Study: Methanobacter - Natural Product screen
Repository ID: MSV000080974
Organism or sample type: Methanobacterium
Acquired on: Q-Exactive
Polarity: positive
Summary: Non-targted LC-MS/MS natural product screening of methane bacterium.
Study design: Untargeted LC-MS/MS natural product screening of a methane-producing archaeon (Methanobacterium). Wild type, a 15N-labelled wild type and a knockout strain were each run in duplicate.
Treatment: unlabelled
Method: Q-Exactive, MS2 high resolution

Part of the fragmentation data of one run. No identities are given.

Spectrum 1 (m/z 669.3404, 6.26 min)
# tall
337.159
# medium
177.088 207.099 261.107 293.133 351.175 383.201
# short
163.073 165.088 195.099 197.953 217.081 249.107 253.141 263.122 275.122 283.151 296.128 302.292 305.133 307.148 325.159 339.176 367.170 369.186 398.107 399.196 482.469 509.557 520.889 545.266 575.277 577.293 607.304 639.329 669.341

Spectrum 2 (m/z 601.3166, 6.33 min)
# tall
163.073 177.089 207.099
# medium
195.099 225.110 239.125 283.151
# short
124.931 165.089 178.092 181.083 193.083 194.925 208.103 208.222 209.115 223.094 223.131 237.110 238.113 253.141 255.120 267.330 269.136 276.218 301.161 323.245 349.387 392.180 430.697 455.083 457.284 469.960 509.742 573.690 590.213

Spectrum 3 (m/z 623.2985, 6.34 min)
# tall
337.160
# medium
277.102 321.128
# short
91.927 160.095 163.073 165.089 177.089 192.091 207.099 217.081 223.094 233.076 245.076 249.107 253.141 261.107 261.286 273.845 291.117 293.133 301.911 307.149 309.128 325.160 326.737 353.155 365.910 410.073 413.213 473.437 560.814 568.752 591.273 593.590 619.265

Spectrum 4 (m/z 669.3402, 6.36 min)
# tall
293.133 337.160
# medium
177.089 207.099 261.107 369.186
# short
185.055 217.081 223.130 249.107 253.141 263.123 273.107 283.151 291.117 305.133 307.148 323.144 325.160 367.171 399.197 413.213 575.278 607.305 639.330 651.331

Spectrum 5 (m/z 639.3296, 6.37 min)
# tall
293.133 337.159
# medium
177.089 207.099
# short
73.029 111.080 111.130 151.073 163.073 165.089 196.097 209.115 217.081 239.125 249.107 261.107 294.023 304.130 316.899 325.160 333.976 351.176 354.661 369.187 380.133 383.203 394.076 426.829 439.284 449.879 508.956 533.194 536.266 544.602 573.770 582.564

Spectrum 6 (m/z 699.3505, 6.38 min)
# tall
261.107 293.133 337.159 575.278
# medium
177.089 207.099 325.159 413.212 607.304 651.331
# short
109.972 112.035 124.123 163.073 185.055 193.874 217.081 225.254 283.151 304.053 305.133 323.144 367.170 369.186 372.952 457.416 481.084 513.425 536.716 561.231 574.260 595.867 615.628 637.314 639.331 675.482

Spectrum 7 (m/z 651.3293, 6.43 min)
# tall
291.118 337.160
# medium
177.088 259.092 321.128 383.202
# short
63.085 88.929 91.928 129.038 132.127 161.835 181.084 207.099 240.145 254.213 306.173 333.207 344.775 353.155 369.186 390.759 394.289 436.375 438.458 439.047 440.427 445.091 473.366 523.582 531.567 572.045 590.410 605.791 640.570 651.333

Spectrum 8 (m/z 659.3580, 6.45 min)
# tall
177.089 207.099
# medium
283.151
# short
75.044 106.065 132.045 163.073 193.120 209.115 223.131 225.103 225.110 237.110 239.125 253.141 267.120 269.136 301.162

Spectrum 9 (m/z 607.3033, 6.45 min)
# tall
337.160
# medium
163.073 177.089 261.107 369.186
# short
76.108 86.097 93.030 99.081 106.054 143.109 144.081 162.152 163.845 172.881 195.099 207.099 239.125 249.821 275.837 297.727 308.899 340.278 375.382 384.983 395.151 448.887 469.857 503.962 539.116 551.339 563.542 568.513 585.825 594.188 597.971

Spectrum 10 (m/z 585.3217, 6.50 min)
# tall
177.089 207.099
# medium
165.089 195.099 237.110
# short
75.044 163.073 178.092 179.104 193.084 193.120 209.115 211.131 223.131 225.110 239.126 241.141 253.141 255.120 269.136 283.151 313.162

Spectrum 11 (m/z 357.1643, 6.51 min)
# tall
165.089
# medium
177.089 195.099
# short
136.062 163.073 167.104 207.099

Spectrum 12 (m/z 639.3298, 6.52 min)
# tall
293.133 337.160
# medium
325.160
# short
70.094 91.030 91.927 116.096 124.916 152.196 175.926 184.019 191.172 193.895 207.099 217.081 218.240 249.107 261.107 263.123 270.838 277.253 277.315 386.054 415.882 422.336 423.963 437.231 445.874 456.076 477.010 505.705 526.367 586.542 607.225 628.608 628.905
